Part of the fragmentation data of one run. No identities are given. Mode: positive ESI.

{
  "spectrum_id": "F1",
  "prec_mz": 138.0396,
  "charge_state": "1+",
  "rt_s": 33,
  "peak_mz": [56.965,84.960,97.991,100.024,102.970,103.024,115.024,120.981,133.035],
  "i": [40.67,100.00,2.68,2.64,16.47,3.31,11.96,3.20,32.69]
}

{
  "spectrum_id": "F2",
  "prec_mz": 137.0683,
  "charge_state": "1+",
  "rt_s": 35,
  "peak_mz": [62.982,92.872,96.922,104.992,123.909,137.069],
  "i": [45.61,3.08,4.71,100.00,4.14,61.08]
}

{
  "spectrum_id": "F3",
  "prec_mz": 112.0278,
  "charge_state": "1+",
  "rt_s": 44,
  "peak_mz": [56.965,57.034,70.029,74.975,75.010,75.044,84.015,90.015,93.020,99.020],
  "i": [16.00,5.24,2.91,2.18,18.64,2.33,100.00,4.59,75.24,4.01]
}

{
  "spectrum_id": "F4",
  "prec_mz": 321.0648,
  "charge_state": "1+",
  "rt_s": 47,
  "peak_mz": [149.012,154.982,164.985,199.008,211.008,223.012,228.022,228.977,229.018,246.978],
  "i": [6.24,4.54,9.22,14.29,16.39,4.43,5.45,34.74,100.00,44.53]
}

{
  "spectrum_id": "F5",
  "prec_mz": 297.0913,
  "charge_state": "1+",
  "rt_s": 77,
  "peak_mz": [125.019,135.023,155.029,173.041,221.060,222.936,223.075,241.065,259.076,277.086],
  "i": [14.98,10.03,55.71,5.97,5.31,13.73,68.46,20.76,62.16,100.00]
}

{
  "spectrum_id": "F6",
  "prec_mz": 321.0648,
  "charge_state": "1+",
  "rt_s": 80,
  "peak_mz": [161.030,174.040,179.000,211.008,221.011,228.967,229.018,246.979,275.098,303.052],
  "i": [11.47,13.07,25.20,12.55,58.45,25.02,100.00,44.65,20.25,11.19]
}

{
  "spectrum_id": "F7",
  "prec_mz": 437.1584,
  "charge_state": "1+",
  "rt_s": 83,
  "peak_mz": [123.023,135.023,153.034,203.049,221.060,241.064,259.075,276.101,277.086,295.097],
  "i": [2.74,11.42,8.89,11.44,8.16,14.92,63.38,2.87,100.00,4.32]
}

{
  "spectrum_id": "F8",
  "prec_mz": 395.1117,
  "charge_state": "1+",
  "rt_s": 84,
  "peak_mz": [135.023,153.034,203.049,221.060,235.027,241.065,253.049,259.075,277.086,295.098],
  "i": [31.15,25.34,8.12,4.29,7.65,14.33,8.54,55.18,100.00,3.94]
}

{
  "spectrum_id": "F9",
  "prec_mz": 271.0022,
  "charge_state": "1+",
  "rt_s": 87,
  "peak_mz": [57.070,149.012,164.984,179.000,228.976,233.010,235.026,247.066,253.037,271.002],
  "i": [3.37,3.23,5.20,10.93,3.52,5.62,100.00,5.36,27.98,3.83]
}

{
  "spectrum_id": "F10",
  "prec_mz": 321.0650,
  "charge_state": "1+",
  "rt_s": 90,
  "peak_mz": [164.985,199.008,203.000,203.076,211.008,221.011,221.087,228.968,229.019,246.979],
  "i": [23.61,13.85,6.30,6.02,12.56,74.56,43.14,24.35,100.00,36.50]
}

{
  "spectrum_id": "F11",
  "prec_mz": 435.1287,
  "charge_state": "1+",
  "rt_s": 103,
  "peak_mz": [163.039,199.006,219.032,219.054,237.064,242.996,255.030,260.081,399.154],
  "i": [19.69,6.59,2.65,90.14,88.67,6.75,100.00,2.21,7.09]
}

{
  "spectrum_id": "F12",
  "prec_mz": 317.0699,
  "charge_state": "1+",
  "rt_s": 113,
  "peak_mz": [187.008,203.049,219.054,225.023,235.026,237.065,242.038,243.034,269.049,317.071],
  "i": [9.51,4.09,13.45,9.16,3.34,11.50,4.61,100.00,6.60,38.60]
}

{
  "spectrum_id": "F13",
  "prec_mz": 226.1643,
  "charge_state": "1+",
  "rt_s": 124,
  "peak_mz": [143.919,162.055,163.039,167.034,167.070,177.054,180.065,184.948,208.060,209.044],
  "i": [8.78,18.18,13.49,10.57,21.63,8.22,100.00,13.00,4.60,71.14]
}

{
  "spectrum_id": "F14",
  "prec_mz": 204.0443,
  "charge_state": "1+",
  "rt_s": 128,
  "peak_mz": [81.001,121.958,126.055,133.007,138.055,145.008,151.018,162.031,163.018,181.029],
  "i": [3.45,4.68,2.90,4.05,2.63,38.06,8.46,3.39,100.00,50.39]
}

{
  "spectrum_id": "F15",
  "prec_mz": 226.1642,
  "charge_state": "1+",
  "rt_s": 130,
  "peak_mz": [143.919,161.930,162.055,162.989,163.039,167.034,180.065,184.949,197.013,209.044],
  "i": [31.08,18.59,14.56,10.85,12.96,14.62,100.00,42.19,13.02,60.35]
}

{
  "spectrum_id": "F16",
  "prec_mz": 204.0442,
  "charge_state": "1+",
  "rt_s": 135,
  "peak_mz": [81.000,83.049,121.958,125.002,133.007,138.055,145.008,151.018,163.018,181.029],
  "i": [3.14,2.58,5.80,2.80,5.06,2.58,31.96,8.25,100.00,45.26]
}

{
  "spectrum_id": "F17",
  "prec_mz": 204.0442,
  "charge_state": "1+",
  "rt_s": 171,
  "peak_mz": [97.007,121.958,133.008,139.982,145.008,151.018,163.018,181.029,186.034],
  "i": [2.41,8.92,4.11,2.66,31.86,7.46,100.00,43.51,2.25]
}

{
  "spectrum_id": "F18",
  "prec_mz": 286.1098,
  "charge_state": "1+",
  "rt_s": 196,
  "peak_mz": [88.039,97.065,111.044,151.058,155.016,165.091,181.068,182.118,201.082,286.109],
  "i": [56.15,47.75,58.06,36.45,53.42,62.74,66.06,38.16,100.00,50.05]
}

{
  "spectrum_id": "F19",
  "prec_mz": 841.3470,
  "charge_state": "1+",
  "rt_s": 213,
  "peak_mz": [138.091,166.086,204.065,297.124,299.140,315.133,325.118,337.118,464.222,490.196],
  "i": [11.30,63.43,35.96,15.66,25.54,38.31,38.84,100.00,17.37,42.38]
}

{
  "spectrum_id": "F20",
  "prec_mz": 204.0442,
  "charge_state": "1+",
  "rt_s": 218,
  "peak_mz": [97.007,121.958,133.008,139.968,139.982,145.008,151.018,162.031,163.018,181.029],
  "i": [2.75,19.36,4.32,2.85,5.39,36.72,9.60,3.59,100.00,47.00]
}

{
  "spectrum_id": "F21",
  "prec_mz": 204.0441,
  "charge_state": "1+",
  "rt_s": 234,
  "peak_mz": [121.958,133.007,139.982,145.008,151.018,162.031,163.018,181.029,186.034,204.045],
  "i": [18.55,4.89,3.96,35.28,9.96,3.39,100.00,42.07,3.67,2.62]
}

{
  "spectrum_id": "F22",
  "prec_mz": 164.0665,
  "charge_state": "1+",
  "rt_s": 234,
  "peak_mz": [82.014,100.024,105.033,115.087,118.035,121.958,123.040,123.955,141.051,149.012],
  "i": [18.92,100.00,7.20,19.09,33.59,10.12,13.00,5.36,4.22,9.48]
}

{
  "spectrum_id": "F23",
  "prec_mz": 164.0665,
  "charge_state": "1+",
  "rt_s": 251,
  "peak_mz": [82.014,100.024,105.033,115.087,118.035,121.958,123.040,123.955,141.051,149.012],
  "i": [17.99,100.00,8.88,16.22,31.57,10.59,13.70,6.96,5.64,8.40]
}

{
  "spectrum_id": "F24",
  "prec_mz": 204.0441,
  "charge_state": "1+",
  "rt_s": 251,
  "peak_mz": [121.958,133.008,139.970,139.982,145.008,151.018,162.031,163.018,181.029,186.034],
  "i": [28.66,3.70,3.53,4.93,32.84,8.78,4.60,100.00,46.66,3.69]
}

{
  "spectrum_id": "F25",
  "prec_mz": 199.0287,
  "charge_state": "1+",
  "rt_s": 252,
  "peak_mz": [74.096,97.008,106.992,115.964,125.003,128.951,130.008,148.018,158.003,176.013],
  "i": [11.29,9.80,54.39,13.44,100.00,4.45,4.06,5.75,82.42,32.13]
}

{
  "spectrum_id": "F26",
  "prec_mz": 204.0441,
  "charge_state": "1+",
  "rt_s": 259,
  "peak_mz": [121.958,133.007,139.970,139.982,145.008,151.018,162.031,163.018,181.029,186.034],
  "i": [25.34,4.53,3.24,4.90,32.25,8.63,4.82,100.00,45.90,3.74]
}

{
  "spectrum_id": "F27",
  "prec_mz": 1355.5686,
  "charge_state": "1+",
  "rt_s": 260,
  "peak_mz": [347.094,551.157,567.153,569.168,595.146,611.143,613.159,765.403,767.419,783.410],
  "i": [18.18,25.07,62.16,100.00,8.02,10.63,36.57,18.05,8.94,17.05]
}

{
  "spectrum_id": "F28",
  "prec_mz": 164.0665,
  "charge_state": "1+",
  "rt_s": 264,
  "peak_mz": [82.014,100.024,105.033,115.087,118.035,121.958,123.040,123.955,141.051,149.012],
  "i": [19.89,100.00,6.68,21.55,31.69,7.86,13.17,5.52,5.27,10.52]
}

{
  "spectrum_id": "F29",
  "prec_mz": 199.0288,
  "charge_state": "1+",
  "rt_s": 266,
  "peak_mz": [74.096,97.008,106.992,115.964,125.003,128.951,130.008,148.019,158.003,176.013],
  "i": [11.52,9.25,47.22,12.85,100.00,5.16,4.66,7.53,88.92,32.69]
}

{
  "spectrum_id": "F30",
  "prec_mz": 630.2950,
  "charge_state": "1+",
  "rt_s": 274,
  "peak_mz": [74.934,83.980,427.121,502.223,520.235,528.973,538.251,556.261,579.277],
  "i": [2.22,2.28,3.02,3.60,20.73,2.85,100.00,73.88,5.55]
}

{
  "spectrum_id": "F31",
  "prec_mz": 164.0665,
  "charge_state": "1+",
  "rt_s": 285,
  "peak_mz": [82.014,100.024,105.033,115.087,118.035,121.958,123.040,123.955,141.051,149.012],
  "i": [18.24,100.00,5.51,13.79,32.69,7.20,13.56,5.29,5.19,7.15]
}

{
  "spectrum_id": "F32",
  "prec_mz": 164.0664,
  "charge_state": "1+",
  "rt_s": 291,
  "peak_mz": [82.014,100.024,105.033,115.087,118.035,121.958,123.040,123.955,141.051,149.012],
  "i": [17.48,100.00,6.23,26.83,37.87,7.11,13.20,4.44,6.81,14.65]
}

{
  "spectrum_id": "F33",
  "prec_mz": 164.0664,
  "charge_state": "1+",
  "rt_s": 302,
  "peak_mz": [82.014,100.024,105.033,115.087,118.035,121.958,123.040,131.002,141.050,149.012],
  "i": [20.48,100.00,6.07,29.39,35.79,7.24,14.23,5.51,4.86,15.44]
}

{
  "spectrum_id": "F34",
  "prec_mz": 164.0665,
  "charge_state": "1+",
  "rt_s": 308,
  "peak_mz": [82.014,100.024,105.033,115.087,118.035,121.958,123.040,123.954,141.051,149.012],
  "i": [20.48,100.00,6.76,14.42,31.76,6.81,14.44,3.49,6.09,6.99]
}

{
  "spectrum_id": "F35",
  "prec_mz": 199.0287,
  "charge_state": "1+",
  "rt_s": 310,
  "peak_mz": [74.096,97.008,106.992,115.964,125.003,130.008,133.976,148.018,158.003,176.013],
  "i": [12.00,11.02,53.91,31.91,100.00,5.33,6.65,7.75,84.91,33.86]
}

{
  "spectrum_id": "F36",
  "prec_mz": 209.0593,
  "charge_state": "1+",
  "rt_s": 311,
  "peak_mz": [84.960,102.970,123.023,125.986,135.023,143.997,153.034,161.039,173.039,209.060],
  "i": [100.00,13.83,15.03,32.62,55.71,26.81,19.48,7.43,30.86,75.39]
}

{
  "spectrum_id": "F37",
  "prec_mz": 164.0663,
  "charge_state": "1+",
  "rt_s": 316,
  "peak_mz": [82.014,100.024,105.033,115.087,118.035,121.958,123.040,123.955,141.051,149.012],
  "i": [19.37,100.00,6.50,15.26,32.67,7.34,14.33,5.21,5.78,8.22]
}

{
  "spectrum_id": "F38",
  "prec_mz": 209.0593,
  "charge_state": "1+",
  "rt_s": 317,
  "peak_mz": [84.960,102.970,123.023,125.986,135.023,143.997,153.034,161.039,173.039,209.060],
  "i": [100.00,15.12,13.01,31.05,44.97,29.81,15.95,7.09,26.88,67.29]
}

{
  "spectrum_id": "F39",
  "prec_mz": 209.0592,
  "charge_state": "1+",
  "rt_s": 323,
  "peak_mz": [84.960,102.970,123.023,125.986,135.023,143.997,153.034,161.039,173.039,209.060],
  "i": [100.00,14.81,11.02,31.62,39.89,25.73,16.04,6.28,22.35,55.66]
}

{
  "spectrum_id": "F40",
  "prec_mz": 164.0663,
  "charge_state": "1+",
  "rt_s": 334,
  "peak_mz": [82.014,100.024,105.033,115.087,118.035,121.958,123.040,131.002,141.051,149.012],
  "i": [16.89,100.00,6.04,28.86,34.42,5.50,16.87,5.69,6.78,13.98]
}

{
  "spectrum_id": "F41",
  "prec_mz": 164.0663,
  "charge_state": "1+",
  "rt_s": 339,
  "peak_mz": [82.014,100.024,105.034,115.087,118.035,121.958,123.040,131.001,141.051,149.012],
  "i": [16.64,100.00,6.42,23.05,37.35,5.16,14.55,3.90,6.88,11.08]
}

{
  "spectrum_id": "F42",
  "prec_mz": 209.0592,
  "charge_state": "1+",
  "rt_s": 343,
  "peak_mz": [84.960,102.970,117.959,123.023,125.986,135.023,143.997,153.034,173.039,209.060],
  "i": [100.00,15.83,6.87,6.00,31.86,25.73,25.88,9.26,14.92,37.48]
}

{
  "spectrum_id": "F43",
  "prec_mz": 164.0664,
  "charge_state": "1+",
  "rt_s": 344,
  "peak_mz": [82.014,100.024,105.034,115.087,118.035,121.958,123.040,131.001,141.051,149.012],
  "i": [18.57,100.00,5.75,29.22,39.99,5.67,16.61,5.69,6.72,13.62]
}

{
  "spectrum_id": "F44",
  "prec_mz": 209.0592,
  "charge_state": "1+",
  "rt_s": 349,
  "peak_mz": [84.960,102.970,117.959,123.023,125.986,135.023,143.997,153.034,173.039,209.060],
  "i": [100.00,15.22,10.64,7.42,32.18,24.77,25.95,7.78,13.95,31.86]
}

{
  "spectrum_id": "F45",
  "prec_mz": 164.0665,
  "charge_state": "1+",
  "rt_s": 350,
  "peak_mz": [82.014,100.024,105.033,115.087,118.035,121.958,123.040,123.955,141.051,149.012],
  "i": [20.39,100.00,6.24,16.11,31.79,6.67,16.70,3.69,6.24,8.51]
}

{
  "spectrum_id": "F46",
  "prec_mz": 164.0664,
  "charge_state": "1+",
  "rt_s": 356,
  "peak_mz": [82.014,100.024,105.033,115.087,118.035,121.958,123.040,131.002,141.051,149.012],
  "i": [19.37,100.00,6.44,14.39,31.69,5.96,15.70,2.93,5.77,6.23]
}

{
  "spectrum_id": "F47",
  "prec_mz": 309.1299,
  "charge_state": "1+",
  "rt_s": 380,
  "peak_mz": [137.069,202.895,204.893,220.906,221.907,225.911,238.916,239.917,243.922,309.131],
  "i": [14.87,25.71,4.30,74.46,16.30,4.39,22.49,5.86,7.25,100.00]
}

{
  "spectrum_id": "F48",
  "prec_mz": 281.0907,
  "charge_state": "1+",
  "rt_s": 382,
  "peak_mz": [84.960,102.970,189.054,199.039,217.049,235.060,240.065],
  "i": [16.59,2.22,3.05,36.28,100.00,10.24,12.49]
}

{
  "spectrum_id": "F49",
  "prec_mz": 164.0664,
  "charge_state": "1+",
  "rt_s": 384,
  "peak_mz": [82.014,100.024,105.033,115.087,118.035,121.958,123.040,131.002,141.051,149.012],
  "i": [20.91,100.00,5.17,14.37,31.45,4.35,16.04,2.67,5.31,6.65]
}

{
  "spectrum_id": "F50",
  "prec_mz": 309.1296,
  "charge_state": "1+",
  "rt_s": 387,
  "peak_mz": [137.069,202.895,203.896,220.906,221.905,238.917,239.917,243.922,272.108,309.131],
  "i": [11.48,14.93,6.18,56.30,21.13,10.08,3.53,6.38,3.35,100.00]
}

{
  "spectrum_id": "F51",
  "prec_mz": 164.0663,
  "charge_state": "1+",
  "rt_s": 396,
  "peak_mz": [82.014,100.024,105.033,115.087,118.035,121.958,123.040,131.002,141.051,149.012],
  "i": [20.00,100.00,6.93,23.77,41.09,4.57,17.48,4.17,7.52,12.05]
}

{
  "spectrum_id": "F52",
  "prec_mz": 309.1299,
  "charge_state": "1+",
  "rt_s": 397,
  "peak_mz": [80.948,137.069,202.896,203.897,220.906,221.907,238.916,243.921,271.108,309.131],
  "i": [3.85,16.33,21.56,3.29,54.98,19.46,10.02,3.76,2.45,100.00]
}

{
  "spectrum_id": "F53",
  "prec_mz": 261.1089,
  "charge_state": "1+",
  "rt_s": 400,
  "peak_mz": [60.916,76.964,90.977,113.071,145.852,173.023,196.039,201.071,207.159,261.106],
  "i": [8.52,8.29,16.99,41.33,8.09,13.59,11.49,12.54,9.02,100.00]
}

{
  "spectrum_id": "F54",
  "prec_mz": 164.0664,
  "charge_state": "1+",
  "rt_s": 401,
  "peak_mz": [82.014,100.024,105.033,115.087,118.035,121.958,123.040,131.001,141.051,149.012],
  "i": [19.59,100.00,6.43,24.06,33.91,4.33,17.75,4.42,7.47,12.55]
}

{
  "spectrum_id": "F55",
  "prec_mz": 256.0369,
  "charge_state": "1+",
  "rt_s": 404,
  "peak_mz": [113.071,170.025,171.021,187.016,189.032,191.043,205.027,209.054,215.011,233.022],
  "i": [96.73,23.74,100.00,85.84,63.82,19.34,18.93,23.84,63.43,35.55]
}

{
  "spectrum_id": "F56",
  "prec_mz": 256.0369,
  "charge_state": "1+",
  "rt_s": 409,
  "peak_mz": [113.071,170.025,171.021,187.017,189.032,205.026,209.054,212.048,215.011,233.022],
  "i": [100.00,17.11,84.62,63.28,66.85,7.72,17.38,7.39,43.48,31.91]
}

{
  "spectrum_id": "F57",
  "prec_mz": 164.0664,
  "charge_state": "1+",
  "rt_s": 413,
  "peak_mz": [82.014,100.024,105.033,115.087,118.035,121.958,123.040,132.049,141.051,149.012],
  "i": [18.99,100.00,5.54,19.30,30.66,3.81,17.43,3.21,6.51,10.01]
}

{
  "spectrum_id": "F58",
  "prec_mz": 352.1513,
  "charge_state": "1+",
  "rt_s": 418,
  "peak_mz": [137.069,142.938,206.243,258.970,288.979,297.897,306.990,311.126],
  "i": [5.04,95.61,4.15,7.52,23.27,4.42,7.60,100.00]
}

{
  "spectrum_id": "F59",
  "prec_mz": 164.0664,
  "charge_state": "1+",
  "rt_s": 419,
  "peak_mz": [82.014,100.024,105.033,115.087,118.035,123.040,131.002,132.049,141.051,149.012],
  "i": [20.76,100.00,6.77,23.21,31.93,17.61,4.06,3.53,7.66,11.05]
}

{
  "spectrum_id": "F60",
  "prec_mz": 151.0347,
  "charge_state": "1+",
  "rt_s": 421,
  "peak_mz": [87.004,88.004,97.009,100.024,108.056,111.020,113.071,115.964,119.063,128.019],
  "i": [22.17,64.01,46.68,26.49,31.93,83.94,37.65,20.23,100.00,29.59]
}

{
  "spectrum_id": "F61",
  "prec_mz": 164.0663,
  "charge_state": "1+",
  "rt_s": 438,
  "peak_mz": [82.014,100.024,105.033,115.087,118.035,123.040,131.002,132.050,141.051,149.012],
  "i": [18.55,100.00,7.73,18.01,32.57,18.23,2.23,2.51,7.10,8.66]
}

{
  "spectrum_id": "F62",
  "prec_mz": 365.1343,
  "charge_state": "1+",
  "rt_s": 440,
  "peak_mz": [52.987,71.927,80.948,113.071,137.068,184.889,201.072,365.137],
  "i": [5.35,5.20,5.78,5.57,25.10,22.90,4.93,100.00]
}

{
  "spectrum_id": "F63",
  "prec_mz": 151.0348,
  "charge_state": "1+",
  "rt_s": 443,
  "peak_mz": [87.004,88.004,97.009,100.024,108.056,111.020,113.071,115.964,119.063,138.980],
  "i": [27.86,72.07,58.20,15.41,21.89,100.00,24.40,22.66,54.88,15.81]
}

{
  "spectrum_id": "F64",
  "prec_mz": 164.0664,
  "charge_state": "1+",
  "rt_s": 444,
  "peak_mz": [82.014,100.024,105.033,115.087,118.035,121.958,123.040,131.002,141.051,149.012],
  "i": [20.15,100.00,7.87,17.27,35.99,3.15,20.13,2.80,9.14,9.10]
}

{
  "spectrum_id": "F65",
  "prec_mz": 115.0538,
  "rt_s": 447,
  "peak_mz": [56.050,58.065,87.092],
  "i": [12.44,100.00,66.22]
}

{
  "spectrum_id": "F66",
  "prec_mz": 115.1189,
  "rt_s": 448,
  "peak_mz": [56.050,58.065,87.092],
  "i": [12.77,100.00,65.08]
}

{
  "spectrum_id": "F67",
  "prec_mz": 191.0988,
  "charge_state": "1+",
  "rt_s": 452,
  "peak_mz": [105.963,108.904,128.019,140.951,149.023,149.953,150.027,167.963],
  "i": [49.68,2.68,8.81,3.77,100.00,15.00,25.59,7.49]
}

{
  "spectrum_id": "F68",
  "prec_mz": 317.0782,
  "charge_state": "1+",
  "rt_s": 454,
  "peak_mz": [131.000,196.974,214.985,219.990,238.000,253.037,261.017,271.048,276.053,294.063],
  "i": [5.21,26.00,20.01,100.00,35.86,7.88,8.53,5.26,18.54,6.51]
}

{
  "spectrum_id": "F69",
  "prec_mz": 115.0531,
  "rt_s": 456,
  "peak_mz": [56.050,58.065,87.092],
  "i": [13.28,100.00,66.50]
}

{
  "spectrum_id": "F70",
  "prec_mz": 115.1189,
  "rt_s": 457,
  "peak_mz": [56.050,58.065,87.092],
  "i": [11.85,100.00,61.29]
}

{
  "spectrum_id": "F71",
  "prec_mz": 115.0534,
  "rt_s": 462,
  "peak_mz": [56.050,58.065,87.092],
  "i": [12.56,100.00,65.29]
}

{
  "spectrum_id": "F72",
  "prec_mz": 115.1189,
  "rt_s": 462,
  "peak_mz": [56.050,58.065,87.092],
  "i": [12.96,100.00,62.33]
}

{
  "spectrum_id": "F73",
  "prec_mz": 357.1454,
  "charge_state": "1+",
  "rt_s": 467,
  "peak_mz": [113.071,239.887,244.891,251.865,292.912,304.951,309.900,310.901,311.867,357.146],
  "i": [100.00,28.63,28.60,29.75,23.13,22.00,21.52,19.91,21.93,72.86]
}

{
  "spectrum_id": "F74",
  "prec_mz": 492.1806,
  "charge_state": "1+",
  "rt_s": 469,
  "peak_mz": [205.052,246.090,247.099,260.108,325.168,348.184,423.138,428.139,446.151,451.157],
  "i": [10.50,5.53,29.69,11.56,5.15,26.12,9.02,68.55,100.00,21.18]
}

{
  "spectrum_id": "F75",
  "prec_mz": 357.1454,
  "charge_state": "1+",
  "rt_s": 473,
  "peak_mz": [80.948,113.071,239.886,245.078,251.865,292.912,309.901,310.900,315.157,357.146],
  "i": [19.68,100.00,19.20,22.53,20.44,28.96,31.87,29.23,22.73,72.53]
}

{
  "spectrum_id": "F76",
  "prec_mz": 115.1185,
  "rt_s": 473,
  "peak_mz": [56.050,58.065,87.092],
  "i": [13.40,100.00,66.33]
}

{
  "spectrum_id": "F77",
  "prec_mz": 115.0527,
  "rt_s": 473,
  "peak_mz": [56.050,58.065,87.092],
  "i": [15.11,100.00,70.18]
}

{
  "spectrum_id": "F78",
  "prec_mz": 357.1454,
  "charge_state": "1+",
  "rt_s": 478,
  "peak_mz": [80.948,90.976,113.071,209.875,292.913,309.900,310.899,314.935,315.228,357.146],
  "i": [22.00,22.88,92.53,24.92,26.12,29.41,44.00,25.87,32.02,100.00]
}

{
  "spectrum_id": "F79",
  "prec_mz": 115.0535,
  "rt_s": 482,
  "peak_mz": [56.050,58.065,87.092],
  "i": [12.66,100.00,62.66]
}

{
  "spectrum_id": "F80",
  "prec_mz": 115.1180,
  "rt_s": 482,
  "peak_mz": [56.050,58.065,87.092],
  "i": [12.39,100.00,65.25]
}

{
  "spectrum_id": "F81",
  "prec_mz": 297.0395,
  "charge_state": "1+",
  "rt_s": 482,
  "peak_mz": [113.071,171.021,187.016,189.032,201.072,215.011,228.020,233.021,256.038,274.025],
  "i": [71.58,50.88,36.57,25.63,15.77,100.00,24.06,49.27,12.08,10.48]
}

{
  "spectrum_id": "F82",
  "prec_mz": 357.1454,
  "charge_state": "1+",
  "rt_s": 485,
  "peak_mz": [80.948,113.071,248.923,251.866,274.167,304.952,315.227],
  "i": [19.75,100.00,28.20,26.55,23.53,26.90,23.24]
}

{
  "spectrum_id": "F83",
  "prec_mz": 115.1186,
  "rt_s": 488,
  "peak_mz": [56.050,58.065,87.092],
  "i": [13.67,100.00,66.61]
}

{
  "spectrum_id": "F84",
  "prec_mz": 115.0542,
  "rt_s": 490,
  "peak_mz": [56.050,58.065,87.092],
  "i": [12.80,100.00,61.51]
}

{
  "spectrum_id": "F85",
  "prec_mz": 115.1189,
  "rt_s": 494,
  "peak_mz": [56.050,58.065,87.092],
  "i": [14.27,100.00,64.64]
}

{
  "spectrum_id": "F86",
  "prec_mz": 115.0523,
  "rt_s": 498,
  "peak_mz": [56.050,58.065,87.092],
  "i": [13.23,100.00,63.89]
}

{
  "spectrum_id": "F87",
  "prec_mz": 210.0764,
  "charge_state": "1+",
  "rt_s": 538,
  "peak_mz": [128.951,144.056,146.961,170.095,171.066,171.099,172.074,181.931,185.082,189.077],
  "i": [35.89,9.16,15.00,51.51,100.00,15.59,14.55,7.78,31.49,12.51]
}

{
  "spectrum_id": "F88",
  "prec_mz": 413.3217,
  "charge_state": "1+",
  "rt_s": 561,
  "peak_mz": [67.945,74.007,371.163,372.164,413.324],
  "i": [1.26,1.39,24.77,11.43,100.00]
}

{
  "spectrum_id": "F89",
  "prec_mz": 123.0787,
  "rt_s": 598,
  "peak_mz": [54.034,81.045,82.053,95.060,123.079],
  "i": [2.02,5.78,100.00,2.67,4.79]
}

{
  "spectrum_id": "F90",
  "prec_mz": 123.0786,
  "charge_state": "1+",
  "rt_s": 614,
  "peak_mz": [81.045,82.053,95.060,123.079],
  "i": [4.53,100.00,2.52,4.78]
}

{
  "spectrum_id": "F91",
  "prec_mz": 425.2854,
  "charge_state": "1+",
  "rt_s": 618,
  "peak_mz": [86.897,90.977,108.843,141.025,267.201,308.854,312.682,343.131,357.148,425.287],
  "i": [3.37,4.39,3.22,3.99,3.31,3.86,3.52,12.98,12.99,100.00]
}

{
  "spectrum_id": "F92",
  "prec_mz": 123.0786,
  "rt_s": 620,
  "peak_mz": [54.034,81.045,82.052,95.060,123.079],
  "i": [2.48,6.22,100.00,2.19,4.20]
}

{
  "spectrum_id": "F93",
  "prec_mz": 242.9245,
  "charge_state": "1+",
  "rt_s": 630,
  "peak_mz": [57.070,106.951,120.056,134.071,161.082,179.092,200.094,201.097,202.108,220.119],
  "i": [3.93,42.27,4.84,3.98,42.61,14.27,9.37,4.95,100.00,27.33]
}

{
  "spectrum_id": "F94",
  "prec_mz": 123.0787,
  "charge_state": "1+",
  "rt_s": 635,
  "peak_mz": [54.034,81.045,82.053,95.060,123.079],
  "i": [2.60,7.81,100.00,3.59,4.63]
}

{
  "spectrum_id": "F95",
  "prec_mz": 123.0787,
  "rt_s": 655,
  "peak_mz": [81.045,82.053,83.060,123.079],
  "i": [6.95,100.00,2.07,5.08]
}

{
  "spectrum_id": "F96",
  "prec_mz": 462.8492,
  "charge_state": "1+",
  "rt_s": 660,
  "peak_mz": [83.951,84.104,90.977,122.924,158.119,158.964,177.832,194.947,201.053,345.162],
  "i": [4.43,4.77,100.00,11.76,4.59,71.39,5.11,5.27,4.24,5.39]
}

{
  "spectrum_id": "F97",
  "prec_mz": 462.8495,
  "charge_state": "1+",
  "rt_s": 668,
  "peak_mz": [71.092,90.977,122.924,158.964,189.989,199.850],
  "i": [3.68,100.00,15.50,46.12,4.93,4.00]
}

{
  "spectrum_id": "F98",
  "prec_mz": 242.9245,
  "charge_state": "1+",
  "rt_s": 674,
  "peak_mz": [57.070,58.901,71.086,106.951,161.082,179.092,202.109,220.119],
  "i": [2.65,2.29,4.52,49.61,42.08,15.89,100.00,28.56]
}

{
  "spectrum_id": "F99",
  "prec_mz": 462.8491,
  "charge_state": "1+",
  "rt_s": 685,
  "peak_mz": [90.977,94.022,116.947,122.924,158.964,164.949,226.951,240.771,272.780,395.311],
  "i": [100.00,4.90,5.38,12.40,71.92,6.96,6.65,6.17,6.33,7.07]
}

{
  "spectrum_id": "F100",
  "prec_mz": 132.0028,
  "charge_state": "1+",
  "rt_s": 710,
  "peak_mz": [74.060,88.004,89.115,90.977,97.009],
  "i": [10.57,4.79,2.11,100.00,4.97]
}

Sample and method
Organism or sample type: Ursus arctos
MS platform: Q Exactive
Extract: 50% methanol
Material: feces
Method: LC-MS/MS, Q Exactive, DDA
Study: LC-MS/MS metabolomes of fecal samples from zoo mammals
